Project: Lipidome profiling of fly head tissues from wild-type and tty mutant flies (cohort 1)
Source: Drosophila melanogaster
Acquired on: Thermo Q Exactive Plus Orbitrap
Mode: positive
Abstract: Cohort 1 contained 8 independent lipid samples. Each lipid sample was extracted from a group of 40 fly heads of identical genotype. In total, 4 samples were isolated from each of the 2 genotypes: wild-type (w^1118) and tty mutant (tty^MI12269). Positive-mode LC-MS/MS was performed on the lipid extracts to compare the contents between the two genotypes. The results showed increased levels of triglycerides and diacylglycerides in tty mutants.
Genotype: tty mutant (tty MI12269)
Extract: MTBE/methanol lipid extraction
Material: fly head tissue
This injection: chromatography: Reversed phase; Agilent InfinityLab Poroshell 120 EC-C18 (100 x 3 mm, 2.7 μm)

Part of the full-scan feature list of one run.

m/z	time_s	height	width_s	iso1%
844.738	922	1.7e5	15	-
644.598	922	1.5e5	4	-
407.283	922	1.1e5	5	-
757.574	922	1.0e5	7	-
937.826	922	8.2e4	8	-
383.331	922	7.2e4	5	-
906.812	922	7.1e4	20	-
416.243	922	6.3e4	4	-
818.688	922	6.1e4	5	-
767.616	923	5.0e5	6	53
473.440	923	1.1e5	5	-
515.424	923	9.2e4	10	-
889.870	923	8.9e4	3	-
507.424	923	8.5e4	5	-
754.655	923	8.2e4	4	-
536.958	923	6.7e4	12	-
538.592	923	6.2e4	4	-
853.848	923	1.2e5	6	-
914.780	923	1.0e5	6	64
693.583	923	7.3e4	3	-
520.436	924	2.6e5	6	-
689.558	924	1.7e5	11	44
561.917	924	1.1e5	9	-
895.815	924	7.6e4	4	-
402.228	924	6.4e4	4	-
892.724	924	2.5e5	6	65
903.885	924	1.2e5	8	-
379.336	924	1.1e5	5	-
445.278	924	8.9e4	15	-
879.784	924	8.5e4	6	-
686.202	924	8.3e4	5	-
384.296	924	8.0e4	4	-
595.942	924	6.9e4	5	-
910.806	925	1.0e5	6	-
800.675	925	4.0e5	12	57
742.683	925	2.8e5	5	29
894.810	925	1.0e5	7	-
612.181	925	8.7e4	6	-
467.377	925	6.5e4	3	-
873.774	926	3.4e5	15	-
